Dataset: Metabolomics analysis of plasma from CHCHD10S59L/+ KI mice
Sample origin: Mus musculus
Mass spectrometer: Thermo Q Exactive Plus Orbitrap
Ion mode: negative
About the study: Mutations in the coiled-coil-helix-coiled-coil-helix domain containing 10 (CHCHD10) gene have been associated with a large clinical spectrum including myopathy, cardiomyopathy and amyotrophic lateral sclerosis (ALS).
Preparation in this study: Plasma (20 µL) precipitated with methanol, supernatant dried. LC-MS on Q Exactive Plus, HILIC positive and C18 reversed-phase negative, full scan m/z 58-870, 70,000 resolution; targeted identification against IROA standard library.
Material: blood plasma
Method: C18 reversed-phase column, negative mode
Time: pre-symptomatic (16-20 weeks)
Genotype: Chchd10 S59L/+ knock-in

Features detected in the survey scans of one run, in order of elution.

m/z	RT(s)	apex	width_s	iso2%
701.996	91	2.5e5	6	-
130.050	91	1.9e5	6	-
411.983	91	1.9e5	9	-
78.958	92	2.8e5	12	-
699.998	92	2.7e5	7	-
231.931	92	1.8e5	9	-
357.997	92	3.4e5	6	-
115.002	93	8.7e5	1	-
310.097	93	5.9e5	5	-
220.065	93	2.0e5	6	-
381.006	93	2.2e5	13	-
193.839	93	2.1e5	5	-
174.955	93	2.9e5	5	-
118.926	94	4.1e5	16	-
275.010	94	2.7e5	7	-
148.043	94	1.7e5	2	-
244.940	94	8.0e5	7	-
199.072	94	2.3e5	7	-
216.853	94	2.0e5	12	-
307.894	94	1.9e5	6	-
200.949	94	4.7e5	8	-
441.963	94	3.0e5	10	-
375.026	94	2.0e5	5	-
71.012	95	6.4e5	3	-
288.121	95	3.7e5	5	-
331.046	95	2.9e5	16	-
214.929	95	1.7e5	3	-
75.007	95	1.2e6	54	-
229.047	95	6.4e5	7	-
174.828	95	2.7e5	7	-
133.050	95	2.4e5	7	-
351.016	95	2.2e5	14	-
172.829	96	6.6e5	8	-
225.897	96	3.3e5	8	-
305.857	96	3.0e5	3	-
307.853	96	2.9e5	3	-
213.888	96	1.8e5	2	-
143.034	96	1.8e5	8	-
460.923	96	4.3e5	8	-
271.877	96	2.1e5	4	-
277.843	96	2.0e5	3	-
255.822	96	2.0e5	3	-
269.880	96	3.0e5	3	-
292.872	96	2.8e5	3	-
205.839	96	2.5e5	4	-
239.903	96	2.0e5	6	-
247.985	96	1.8e5	2	-
207.931	96	1.1e6	8	-
122.893	96	2.5e5	4	-
207.836	96	2.1e5	5	-
275.846	96	1.9e5	3	-
288.877	97	9.4e5	3	-
290.874	97	8.8e5	3	-
272.958	97	2.4e5	3	-
151.025	97	1.2e6	4	-
257.819	97	2.1e5	3	-
352.015	97	1.7e5	15	-
130.050	98	2.1e5	4	-
114.933	98	7.2e5	16	-
256.978	98	2.4e5	6	-
268.044	98	1.9e5	5	-
298.974	98	3.0e5	3	-
315.953	98	2.5e5	5	-
227.960	98	1.1e6	5	-
196.028	98	4.6e5	10	-
354.013	98	2.0e5	26	-
132.899	99	3.2e5	4	-
218.943	99	1.9e5	6	-
99.924	99	6.8e5	4	-
432.120	99	4.9e5	3	-
323.935	99	4.0e5	5	-
214.950	99	3.9e5	4	-
255.986	99	3.5e5	5	-
137.891	99	2.3e5	3	-
430.069	99	2.3e5	3	-
227.937	99	2.0e5	4	-
199.941	99	1.9e5	5	-
114.933	99	7.0e5	6	-
273.002	99	6.3e5	4	-
217.944	99	5.5e5	4	-
235.918	99	3.9e5	4	-
331.072	99	3.8e5	5	-
124.006	99	2.5e5	14	-
625.969	99	2.3e5	3	-
130.086	100	7.9e5	6	-
368.009	100	7.8e5	27	-
412.061	100	6.1e5	4	-
371.001	100	5.2e5	26	-
347.031	100	4.7e5	5	-
337.003	100	3.7e5	4	-
285.963	100	2.5e5	4	-
253.910	100	2.1e5	5	-
290.966	100	1.9e5	5	-
301.026	100	4.0e5	5	-
484.004	100	2.6e5	6	-
646.028	100	1.8e5	4	-
153.868	100	3.8e5	17	-
404.016	100	2.4e5	5	-
304.034	100	2.2e5	5	-
398.993	100	2.2e5	5	-
210.019	100	4.2e5	11	-
378.934	100	2.2e5	5	-
391.020	100	1.7e5	3	-
256.105	101	1.7e5	5	-
281.855	101	9.3e5	7	-
236.969	101	7.1e5	6	-
383.957	101	3.9e5	41	-
252.943	101	2.3e5	6	-
316.943	101	2.1e5	5	-
175.024	101	5.0e5	5	-
432.968	102	1.8e5	39	-
243.881	102	7.6e5	8	-
233.947	102	6.2e5	8	-
118.926	102	4.0e5	8	-
98.963	102	3.8e5	13	-
326.972	102	2.7e5	7	-
155.865	102	2.1e5	9	-
275.866	102	1.9e5	6	-
267.899	102	1.1e6	7	-
251.913	102	6.5e5	7	-
200.971	102	3.1e5	6	-
259.963	102	2.5e5	8	-
185.006	102	1.8e5	3	-
370.008	102	1.1e6	29	-
160.061	102	4.2e5	6	-
99.924	103	5.4e5	3	-
206.049	103	1.9e5	6	-
201.802	104	5.8e5	19	-
356.007	104	3.1e5	16	-
367.011	104	8.8e5	28	-
185.056	104	3.0e5	5	-
193.815	104	3.1e5	19	-
235.072	105	2.7e5	3	-
161.849	106	1.8e5	9	-
178.017	106	5.0e5	10	-
114.933	106	6.7e5	15	-
99.924	106	4.8e5	2	-
460.923	106	3.9e5	11	-
129.018	106	3.5e5	8	-
241.793	106	1.8e5	23	-
143.034	107	1.9e5	11	-
163.846	107	1.8e5	9	-
205.839	107	1.1e6	9	-
207.836	107	9.1e5	11	-
313.066	107	6.0e5	1	-
160.841	107	5.8e5	10	-
162.838	107	5.1e5	11	-
215.032	107	5.1e5	1	-
157.862	107	4.2e5	11	-
209.833	107	3.1e5	10	-
164.835	107	1.9e5	4	-
159.859	107	2.3e5	11	-
290.089	107	5.8e5	9	-
99.924	107	4.7e5	2	-
122.893	108	4.7e5	11	-
277.770	108	2.0e5	36	-
225.897	108	4.9e5	11	-
257.819	109	6.5e5	35	-
162.893	109	2.1e5	299	-
286.993	109	2.1e5	29	-
227.894	109	1.8e5	10	-
215.868	109	2.1e5	9	-
215.886	109	2.7e5	10	-
197.902	110	2.4e5	11	-
255.822	110	6.6e5	33	-
205.035	110	4.1e5	6	-
180.066	110	2.3e5	6	-
99.924	111	5.1e5	2	-
147.029	111	4.3e5	3	-
118.926	111	3.9e5	4	-
279.767	111	2.1e5	30	-
333.095	111	2.8e5	5	-
342.120	112	7.6e5	7	-
387.985	112	5.0e5	4	-
99.924	112	5.0e5	7	-
403.904	112	4.7e5	4	90
147.029	112	4.3e5	3	-
200.056	112	2.5e5	4	-
440.087	112	2.5e5	7	-
216.099	112	2.3e5	5	-
367.928	112	2.3e5	4	-
393.941	112	4.3e5	5	-
259.816	112	2.2e5	35	-
111.019	112	2.7e5	7	-
110.024	113	2.1e5	5	-
96.933	113	1.7e5	3	-
224.023	113	4.7e5	10	-
383.115	113	2.5e5	4	-
347.110	115	3.6e5	3	-
231.899	115	2.5e5	5	-
229.069	115	1.9e5	3	-
167.034	115	2.4e5	5	-
285.062	115	2.3e5	6	-
202.965	115	2.0e5	4	-
171.027	115	3.6e5	5	-
232.998	115	2.7e5	5	-
259.999	116	1.0e6	3	-
273.888	116	1.8e5	4	-
87.007	116	5.9e5	391	-
222.989	116	3.9e5	5	-
